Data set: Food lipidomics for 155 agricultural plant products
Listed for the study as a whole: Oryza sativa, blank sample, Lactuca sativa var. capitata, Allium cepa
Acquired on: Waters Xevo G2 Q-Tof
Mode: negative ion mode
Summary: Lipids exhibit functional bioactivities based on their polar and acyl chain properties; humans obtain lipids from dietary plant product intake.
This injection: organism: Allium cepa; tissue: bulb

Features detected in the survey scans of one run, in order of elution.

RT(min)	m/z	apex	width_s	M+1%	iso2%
5.25	907.683	4.0e2	4	-	-
5.25	927.707	3.0e2	3	-	-
5.26	942.657	6.3e2	2	-	-
5.26	844.597	5.2e2	7	-	-
5.26	144.925	2.0e2	4	-	-
5.26	672.459	1.8e2	2	-	-
5.26	101.936	3.2e2	1	-	-
5.26	320.716	2.8e2	4	-	-
5.26	226.897	2.2e2	2	-	-
5.26	136.052	1.7e2	3	-	-
5.27	1004.662	5.7e2	3	-	-
5.27	324.718	2.1e2	2	-	-
5.27	698.481	2.1e2	2	-	-
5.27	890.687	5.8e2	4	-	-
5.27	938.544	5.0e2	2	-	-
5.27	134.034	4.3e2	3	-	-
5.27	197.812	3.7e2	4	-	-
5.27	844.682	3.0e2	3	-	-
5.27	802.560	2.4e2	2	-	-
5.28	769.580	4.8e2	1	-	-
5.28	956.664	3.9e2	4	-	-
5.28	106.039	3.6e2	2	-	-
5.28	926.717	1.9e2	2	-	-
5.28	931.688	1.8e2	3	-	-
5.28	906.660	5.4e2	2	-	-
5.28	529.419	2.0e2	3	-	-
5.29	692.431	3.7e2	2	-	-
5.29	1035.667	2.0e2	3	-	-
5.29	123.054	3.8e2	1	-	-
5.29	672.474	2.4e2	7	-	-
5.29	144.885	2.0e2	3	-	-
5.29	297.867	1.9e2	2	-	-
5.29	124.051	1.7e2	2	-	-
5.30	828.585	3.0e2	2	-	-
5.30	840.578	2.3e2	2	-	-
5.30	796.582	1.9e2	5	-	-
5.30	187.945	1.8e2	2	-	-
5.31	864.566	2.6e2	3	-	-
5.31	107.023	2.1e2	3	-	-
5.31	156.983	2.2e2	2	-	-
5.31	940.560	6.2e2	2	-	-
5.31	856.610	6.1e2	1	-	-
5.31	693.454	4.0e2	2	-	-
5.32	829.658	2.7e2	2	-	-
5.32	962.543	1.9e2	3	-	-
5.33	221.845	4.1e2	4	-	-
5.33	695.476	3.4e2	3	-	-
5.33	804.567	2.4e2	1	-	-
5.33	159.975	2.3e2	2	-	-
5.33	692.437	2.2e2	2	-	-
5.33	670.453	6.0e2	5	-	-
5.33	879.642	5.0e2	2	-	-
5.33	257.816	3.2e2	3	-	-
5.33	123.058	2.3e2	3	-	-
5.33	1046.726	3.0e2	2	-	-
5.33	200.857	1.8e2	2	-	-
5.34	320.717	2.9e2	3	-	-
5.35	322.709	4.4e2	1	-	-
5.35	101.934	3.2e2	4	-	-
5.35	869.622	1.8e2	2	-	-
5.35	856.609	6.1e2	1	-	-
5.35	144.881	5.7e2	2	-	-
5.35	691.426	2.5e2	2	-	-
5.35	829.574	2.1e2	2	-	-
5.36	804.579	5.0e2	2	58	-
5.36	695.466	4.8e2	4	56	87
5.36	101.931	2.0e2	2	-	-
5.36	940.581	5.0e2	3	51	-
5.36	142.881	4.2e2	4	-	-
5.36	830.649	3.2e2	1	-	-
5.36	187.942	2.2e2	4	-	-
5.38	772.587	4.0e2	3	-	-
5.38	869.589	1.8e2	2	-	-
5.38	983.513	1.7e2	3	-	-
5.38	940.544	3.7e2	1	-	-
5.38	673.477	3.6e2	2	-	-
5.38	868.600	3.1e2	3	-	-
5.38	106.041	2.4e2	2	-	-
5.38	789.404	2.4e2	3	-	-
5.39	130.040	2.1e2	1	-	-
5.39	926.616	4.5e2	3	-	-
5.39	672.472	2.6e2	1	-	-
5.40	221.842	4.3e2	4	-	-
5.40	102.933	1.7e2	5	-	-
5.41	137.009	3.0e2	5	-	-
5.41	322.713	4.3e2	4	-	-
5.42	858.627	3.7e2	3	-	-
5.42	928.593	3.4e2	1	-	-
5.42	692.440	3.0e2	2	-	-
5.42	257.821	2.7e2	2	-	-
5.42	324.712	2.0e2	2	-	-
5.42	123.053	1.8e2	5	-	-
5.42	320.714	4.2e2	4	-	-
5.42	255.820	4.1e2	5	-	-
5.42	796.572	3.3e2	3	-	-
5.42	868.606	2.5e2	1	-	-
5.43	984.654	3.1e2	2	74	-
5.43	219.953	1.7e2	2	-	-
5.43	857.616	5.8e2	3	-	-
5.43	872.679	3.3e2	2	-	-
5.43	829.659	4.3e2	2	-	-
5.43	148.051	3.2e2	2	-	-
5.43	767.411	2.6e2	3	-	-
5.43	923.616	2.3e2	1	-	-
5.44	159.976	4.8e2	2	-	-
5.44	830.655	4.3e2	1	-	-
5.44	682.602	4.2e2	2	-	-
5.44	695.464	3.6e2	3	-	-
5.44	142.884	3.5e2	2	-	-
5.45	691.439	5.4e2	2	-	-
5.45	116.929	2.1e2	4	-	-
5.45	123.059	1.9e2	3	-	-
5.45	861.651	5.3e2	5	-	-
5.45	862.642	4.8e2	4	-	-
5.45	430.619	3.2e2	1	-	-
5.45	962.710	2.0e2	1	-	-
5.46	1002.744	6.1e2	4	-	-
5.46	695.470	5.4e2	2	-	-
5.46	320.719	3.4e2	3	-	-
5.46	829.638	3.0e2	2	-	-
5.46	137.011	2.8e2	2	-	-
5.46	672.479	2.7e2	2	-	-
5.46	297.862	2.6e2	2	-	-
5.46	985.647	2.0e2	2	-	-
5.47	195.813	5.8e2	3	-	-
5.47	694.458	2.8e2	2	-	-
5.47	324.717	2.6e2	5	-	-
5.47	121.042	1.8e2	3	-	-
5.47	1098.719	3.3e2	3	-	-
5.47	148.055	2.3e2	2	-	-
5.47	162.840	2.2e2	2	-	-
5.48	670.448	4.0e2	2	-	-
5.48	221.845	3.2e2	2	-	-
5.48	857.597	6.1e2	2	-	-
5.48	695.462	4.9e2	1	-	-
5.49	670.460	4.2e2	3	-	-
5.49	868.608	1.8e2	1	-	-
5.49	800.603	4.5e2	1	-	-
5.49	322.716	3.9e2	2	-	-
5.49	101.934	3.5e2	2	-	-
5.49	954.571	3.4e2	4	-	-
5.50	693.452	5.0e2	3	-	-
5.50	142.883	3.8e2	5	-	-
5.50	871.609	3.6e2	2	-	-
5.50	697.480	3.3e2	3	-	-
5.50	962.724	3.6e2	4	-	-
5.50	948.665	1.9e2	3	-	-
5.51	896.567	5.4e2	6	-	-
5.51	187.946	2.6e2	3	-	-
5.51	902.692	2.4e2	3	-	-
5.51	691.430	5.5e2	1	-	-
5.51	824.617	3.6e2	7	-	-
5.51	673.465	2.6e2	2	-	-
5.51	1098.710	2.1e2	3	-	-
5.51	857.608	4.6e2	1	-	-
5.51	828.559	3.5e2	3	-	-
5.51	789.655	2.6e2	2	-	-
5.51	918.546	2.1e2	2	-	-
5.52	892.667	3.2e2	2	-	-
5.52	900.541	2.3e2	3	-	-
5.52	800.610	5.5e2	2	-	-
5.53	261.894	2.9e2	2	-	-
5.53	134.036	2.5e2	5	-	-
5.53	322.711	1.8e2	2	-	-
5.53	182.835	2.2e2	2	-	-
5.53	1099.690	2.0e2	2	-	-
5.53	928.560	1.9e2	3	-	-
5.54	694.451	2.2e2	5	-	-
5.54	162.843	3.4e2	2	-	-
5.54	942.554	3.1e2	1	-	-
5.54	144.883	2.8e2	4	-	-
5.54	767.425	2.5e2	1	-	-
5.54	883.572	2.4e2	3	-	-
5.54	322.718	3.7e2	1	-	-
5.54	673.480	3.3e2	3	-	-
5.54	869.614	2.1e2	2	-	-
5.55	804.571	3.8e2	4	-	-
5.55	898.530	3.6e2	3	-	-
5.55	691.442	4.8e2	2	-	-
5.56	940.566	5.9e2	2	-	-
5.56	988.740	3.8e2	3	-	-
5.56	696.467	2.3e2	4	-	-
5.56	692.432	2.1e2	4	-	-
5.56	102.932	3.4e2	2	-	-
5.56	322.714	4.1e2	1	-	-
5.56	672.462	3.6e2	2	-	-
5.56	257.813	2.5e2	1	-	-
5.56	101.930	1.7e2	3	-	-
5.57	695.462	3.4e2	5	-	-
5.57	866.589	2.9e2	1	-	-
5.57	430.624	1.8e2	2	-	-
5.58	685.624	5.0e2	1	-	-
5.58	123.058	1.8e2	3	-	-
5.58	671.456	6.1e2	3	-	-
5.58	896.586	4.2e2	2	-	-
5.58	485.283	3.0e2	2	-	-
5.58	828.572	2.8e2	4	-	-
5.58	255.829	2.5e2	3	-	-
5.58	231.931	2.4e2	2	-	-
5.59	200.855	2.9e2	2	-	-
